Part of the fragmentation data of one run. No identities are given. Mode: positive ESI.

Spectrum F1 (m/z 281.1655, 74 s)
mz,intensity
121.0290,27
122.0299,23
123.0321,36
127.0857,28
149.0226,442
150.0250,697
151.0269,999
205.0847,53
206.0857,80
207.0913,107
207.1029,29
263.2420,32
281.1647,292

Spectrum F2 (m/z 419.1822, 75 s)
mz,intensity
59.0584,7
71.0883,21
85.1039,7
149.0214,28
167.0394,9
184.0716,48
275.1664,12
296.9028,16
336.1937,9
378.1327,46
419.1833,999

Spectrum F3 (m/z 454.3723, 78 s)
mz,intensity
71.0873,25
89.0606,51
133.0854,49
177.1180,26
185.1862,39
229.2176,24
273.2388,44
283.1768,157
365.3232,22
413.2630,105
419.3199,66
437.3500,409
437.3831,35
454.3738,999

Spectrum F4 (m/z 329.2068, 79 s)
mz,intensity
59.0616,57
98.9841,211
174.9848,142
174.9954,104
176.9905,110
187.1098,51
225.0870,34
251.0061,125
252.9933,131
268.2619,157
269.1231,61
270.1431,98
312.1551,26
329.2089,999

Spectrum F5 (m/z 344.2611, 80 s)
mz,intensity
98.9843,72
129.0732,59
174.9937,103
251.0028,112
255.2111,135
291.2843,68
295.2300,63
309.2406,60
327.0093,218
327.0790,970
327.2171,73
327.2492,65
327.2878,53
344.2608,999

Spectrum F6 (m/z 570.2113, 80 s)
mz,intensity
105.0327,50
227.2012,279
431.1517,999
553.1765,35
553.2056,45
553.3871,61
553.4190,49
570.2095,217

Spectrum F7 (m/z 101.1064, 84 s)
mz,intensity
59.0627,655
60.0454,151
60.0493,20
101.1068,999

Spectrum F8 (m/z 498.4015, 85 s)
mz,intensity
89.0619,38
133.0854,39
177.1112,49
184.0732,72
185.0745,67
186.0773,39
283.1828,50
327.2060,137
372.9629,25
372.9885,23
379.1667,19
481.3376,13
481.3761,300
498.4046,999

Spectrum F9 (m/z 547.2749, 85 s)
mz,intensity
59.0621,44
89.0609,52
119.0848,117
133.0899,76
177.1144,47
184.0746,51
248.2127,57
292.2348,98
335.2519,43
403.2452,107
404.2321,105
529.3701,66
530.3787,939
547.2827,999

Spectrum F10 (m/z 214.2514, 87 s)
mz,intensity
57.0715,17
85.0344,27
112.9671,23
113.0351,84
113.9519,24
155.0763,40
169.0748,40
171.1070,40
172.9894,86
179.1097,44
197.1271,154
197.1358,48
197.1520,19
214.2534,999

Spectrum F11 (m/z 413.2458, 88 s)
mz,intensity
59.0630,999
88.1089,185
133.0679,209
252.1866,157
301.1423,514
312.2168,262
354.2845,186
395.2876,392
396.2999,131

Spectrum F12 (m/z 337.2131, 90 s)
mz,intensity
59.0627,999
216.9364,21
235.1612,22
279.0888,40
337.2148,659

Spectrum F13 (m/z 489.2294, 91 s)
mz,intensity
59.0633,101
105.0679,168
119.0547,68
122.0745,59
195.1180,62
249.1127,70
341.1315,74
369.1677,102
392.3486,299
409.3769,162
429.1400,55
472.2748,174
472.2978,58
489.2249,999

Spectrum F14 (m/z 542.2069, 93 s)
mz,intensity
102.1264,24
215.1245,268
223.0510,143
242.2209,37
283.2597,213
283.2750,40
297.1345,124
297.1722,96
486.1212,53
486.1449,115
486.1592,35
496.1539,71
507.3361,90
542.2023,999

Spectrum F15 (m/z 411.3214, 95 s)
mz,intensity
59.0615,353
114.0719,51
132.1405,107
149.0929,59
288.2910,41
291.1703,21
329.1734,44
376.2289,47
392.9811,24
394.3127,120
411.3268,999

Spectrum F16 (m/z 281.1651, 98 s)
mz,intensity
121.0275,27
122.0304,36
123.0352,33
149.0222,450
150.0253,714
151.0276,999
205.0799,42
206.0898,48
207.0905,230
239.1504,38
281.1676,374

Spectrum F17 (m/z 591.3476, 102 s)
mz,intensity
59.0625,32
88.1084,10
219.1819,7
301.1357,8
313.1706,8
339.2267,13
511.4593,12
533.3305,9
556.3091,8
556.3657,8
573.4690,6
574.4077,36
591.3546,999

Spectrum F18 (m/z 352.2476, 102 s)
mz,intensity
74.0975,999
142.0887,40
149.0178,61
194.1185,46
195.1208,46
197.1350,93
207.0959,72
226.1223,50
245.2227,52
251.1202,158
279.1028,139
293.1809,773
311.1848,88
335.2958,273

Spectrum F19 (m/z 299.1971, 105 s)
mz,intensity
59.0633,35
96.9474,34
130.9384,243
153.0154,52
156.1014,97
187.0012,410
198.1108,90
199.1339,40
243.0634,260
281.1788,256
282.1401,36
282.2794,100
282.2943,36
299.1939,999

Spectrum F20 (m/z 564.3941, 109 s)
mz,intensity
119.0843,19
133.0634,18
184.0743,14
251.1430,12
275.1138,17
279.1230,45
286.2794,11
286.3116,23
413.1981,147
423.3090,16
547.2703,230
547.3275,35
547.3733,34
564.3952,999

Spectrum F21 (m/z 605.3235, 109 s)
mz,intensity
59.0627,59
88.1095,10
501.2163,9
559.3772,19
605.3253,999

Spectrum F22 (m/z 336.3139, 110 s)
mz,intensity
89.0596,206
133.0848,65
151.0956,999
301.2907,90
319.2842,669
336.3177,731

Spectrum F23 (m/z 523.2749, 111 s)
mz,intensity
59.0625,169
104.1052,86
105.1116,30
124.9993,26
184.0724,527
185.0760,139
340.2941,44
505.3507,318
521.7065,43
523.2745,999

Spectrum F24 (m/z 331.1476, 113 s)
mz,intensity
91.0540,110
92.0571,56
98.9846,42
149.0230,117
150.0250,112
205.0984,123
206.0851,70
220.1240,599
223.1422,50
235.1478,999
246.2295,57
264.2514,37
313.1322,76
314.1539,311

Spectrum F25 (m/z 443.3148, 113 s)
mz,intensity
59.0619,999
88.0724,104
88.1155,208
282.1719,186
282.1920,140
297.2722,430
328.3043,151
331.1299,252
341.2001,154
408.2559,672

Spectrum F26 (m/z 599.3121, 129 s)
mz,intensity
69.0450,67
119.0842,139
133.0644,50
157.1021,18
243.0985,22
263.1259,55
307.1232,42
397.2000,78
411.1793,69
531.2685,580
538.9998,12
582.2396,38
582.2599,32
599.3110,999

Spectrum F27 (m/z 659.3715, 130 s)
mz,intensity
87.0556,129
129.1028,590
129.1349,31
659.3712,999

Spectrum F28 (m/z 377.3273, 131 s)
mz,intensity
89.0618,176
133.0850,113
151.0969,80
177.1107,167
195.1204,606
217.0464,112
217.0631,80
256.9641,999
256.9931,70
261.0352,97
295.2001,196
317.0284,116
321.0228,98
377.3302,890

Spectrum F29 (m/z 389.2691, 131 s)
mz,intensity
69.0711,56
111.0934,47
111.1141,32
130.0576,28
149.0226,541
167.0320,128
261.1465,55
274.1695,36
279.1561,91
344.3120,87
348.2453,105
372.2350,113
372.3247,82
389.2718,999

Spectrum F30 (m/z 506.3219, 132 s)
mz,intensity
147.0198,59
321.0292,248
365.3030,24
377.0881,936
433.1519,467
489.2162,999
506.3227,113

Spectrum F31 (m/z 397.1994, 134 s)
mz,intensity
119.0847,176
135.0816,38
263.1270,83
270.2336,52
288.2411,76
295.1945,364
296.1977,999
315.1516,38
315.1653,88
337.2175,77
356.2179,248
379.2904,46
380.2881,135
397.2039,847

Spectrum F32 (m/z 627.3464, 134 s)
mz,intensity
59.0652,23
97.0760,179
219.1754,80
220.1780,90
301.1251,28
301.1432,107
348.9946,20
349.2739,33
371.2455,23
567.2305,22
610.2804,44
610.3109,34
610.3635,70
627.3447,999

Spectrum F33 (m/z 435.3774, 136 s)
mz,intensity
59.0614,155
80.9485,46
261.0347,72
295.1920,33
353.1433,119
375.1566,49
375.2551,49
377.2009,261
391.2164,25
399.3206,114
399.3569,25
417.3155,65
417.3617,65
435.3816,999

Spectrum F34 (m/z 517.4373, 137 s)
mz,intensity
59.0633,192
122.0689,12
317.1840,6
353.2390,34
355.2154,14
413.1797,30
420.3799,67
437.2007,46
457.1778,117
457.2633,35
459.1990,16
476.3017,32
482.3847,8
517.4373,999

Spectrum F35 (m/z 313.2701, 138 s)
mz,intensity
65.0399,24
91.0549,791
121.0290,27
149.0224,999
170.0805,25
183.0738,26
189.1680,27
205.0847,354
212.0718,57
212.1265,50
239.0783,44
295.1931,734
295.2308,25
295.2619,75

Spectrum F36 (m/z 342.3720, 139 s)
mz,intensity
301.1413,810
301.2102,217
325.3112,22
342.3727,999

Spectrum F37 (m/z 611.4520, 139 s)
mz,intensity
295.1947,999
301.1444,83
333.1573,21
355.0597,32
355.2163,155
401.9973,34
453.1693,22
524.3724,120
524.4060,31
551.1545,40
551.3008,48
551.4326,870
593.3611,25
611.4524,313

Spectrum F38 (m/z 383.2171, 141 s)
mz,intensity
59.0609,28
104.9946,35
119.0851,107
145.0943,25
159.0180,32
300.9863,22
301.1379,999
301.2034,44
301.2162,61
323.1746,23
323.2348,23
365.3130,24

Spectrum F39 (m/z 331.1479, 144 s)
mz,intensity
91.0552,118
92.0590,81
149.0213,148
150.0244,127
205.0801,77
205.0977,85
220.1243,612
235.1464,649
236.1146,92
251.1427,77
282.2467,106
314.1487,328
314.2761,150
331.1455,999

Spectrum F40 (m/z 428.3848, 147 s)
mz,intensity
59.0621,267
88.1107,32
102.1273,50
105.0297,38
311.2961,103
327.0788,70
327.2274,190
369.1201,38
384.2062,36
387.2332,68
411.1732,386
411.2218,62
411.3357,96
428.3795,999

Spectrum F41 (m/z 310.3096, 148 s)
mz,intensity
101.0600,146
127.0910,115
149.0206,107
155.1191,73
165.1321,75
205.0852,104
225.1855,109
268.2330,72
279.1610,73
292.2862,100
293.1684,246
293.1836,435
293.2100,125
310.3107,999

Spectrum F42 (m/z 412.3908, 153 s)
mz,intensity
59.0625,264
59.0731,43
327.2202,51
371.2278,135
395.3901,56
412.3901,999

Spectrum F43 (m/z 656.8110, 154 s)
mz,intensity
337.0266,30
393.0873,26
525.1804,68
526.1849,50
527.1849,78
581.2443,325
582.2460,82
583.2496,376
637.3062,954
639.3143,999
640.3194,96
648.3000,43
654.3339,145
656.8076,348

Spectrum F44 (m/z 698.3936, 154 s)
mz,intensity
526.1823,45
581.2423,72
582.2477,240
637.3057,121
638.3102,999

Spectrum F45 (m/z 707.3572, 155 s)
mz,intensity
69.0439,11
71.0614,152
184.0739,40
327.2256,39
581.2551,40
637.2830,23
637.3158,30
656.7797,21
659.2997,26
659.3251,26
705.0978,9
707.3587,999

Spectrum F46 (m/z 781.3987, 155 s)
mz,intensity
369.1780,29
638.3131,79
652.2421,33
708.3090,122
721.2969,20
764.3711,999
781.3943,331

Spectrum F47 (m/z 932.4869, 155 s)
mz,intensity
581.2435,98
637.3071,999
654.3346,497
932.4905,126

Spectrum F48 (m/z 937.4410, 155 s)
mz,intensity
301.1411,352
637.3058,43
638.3127,20
659.2887,901
937.4402,999

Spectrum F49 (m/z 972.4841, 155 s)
mz,intensity
525.1771,25
581.2440,163
637.3065,999
638.3121,92
654.3342,365
655.3355,24
972.4854,283

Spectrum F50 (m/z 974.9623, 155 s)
mz,intensity
581.2444,138
637.3077,999
638.3082,133
639.3156,55
640.3172,22
654.3337,198
655.3361,32
659.2891,685
660.2955,46
966.4550,42
974.9631,743

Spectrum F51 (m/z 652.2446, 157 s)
mz,intensity
322.2160,23
579.2059,101
579.2443,92
581.2405,46
635.2922,999
635.3220,141
637.2950,172
643.3065,43

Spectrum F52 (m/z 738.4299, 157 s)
mz,intensity
101.1079,13
102.0906,26
102.1280,168
337.0306,8
393.0804,6
525.1832,15
581.2443,79
637.3043,272
659.2892,16
738.4233,999

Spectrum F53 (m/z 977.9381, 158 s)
mz,intensity
659.2881,800
659.7863,51
660.2927,411
977.9409,999

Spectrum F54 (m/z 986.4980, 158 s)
mz,intensity
581.2451,151
637.3045,976
638.3104,188
654.3326,262
659.2820,263
660.2828,155
661.2928,75
675.2665,268
676.2585,111
676.2866,112
677.2545,79
677.2808,77
682.3610,999
986.5051,357

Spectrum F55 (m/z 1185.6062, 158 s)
mz,intensity
119.0858,32
263.1250,24
307.1167,38
397.1992,63
411.1832,35
531.2718,909
532.2798,921
548.3062,122
549.3055,138
549.3727,51
549.3936,25
637.3117,68
638.3092,73
1185.6075,999

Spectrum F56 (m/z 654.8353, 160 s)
mz,intensity
337.0245,60
393.0872,59
469.1191,37
525.1821,183
526.1858,32
581.2444,611
582.2489,156
637.3068,999
638.3124,544
654.8336,32

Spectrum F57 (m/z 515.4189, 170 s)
mz,intensity
59.0616,65
301.1426,58
321.2102,698
322.2154,73
379.1683,77
381.1714,27
395.2455,131
395.2692,38
453.1876,30
455.2065,53
455.2661,999
456.2637,62
456.2916,46
515.4138,647

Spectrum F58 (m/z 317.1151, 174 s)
mz,intensity
98.9763,53
133.0978,6
256.9650,130
275.1616,8
317.1164,999

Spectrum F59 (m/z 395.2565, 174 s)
mz,intensity
59.0608,7
117.1047,10
168.0734,12
321.2065,127
321.2336,6
377.1273,24
378.3069,45
395.2596,999

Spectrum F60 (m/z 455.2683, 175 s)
mz,intensity
321.2089,999
335.2187,20
395.2477,223
414.2521,32
414.2744,28
455.2659,806

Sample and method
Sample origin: Homo sapiens
Sample: strain: HuH-7 Lok; material: cultured hepatoma cells; treatment: oleic acid 200 uM; genotype: non-targeting shRNA control; method: positive mode QTOF lipidomics; medium: delipidated serum DMEM; time: 24 h
Dataset: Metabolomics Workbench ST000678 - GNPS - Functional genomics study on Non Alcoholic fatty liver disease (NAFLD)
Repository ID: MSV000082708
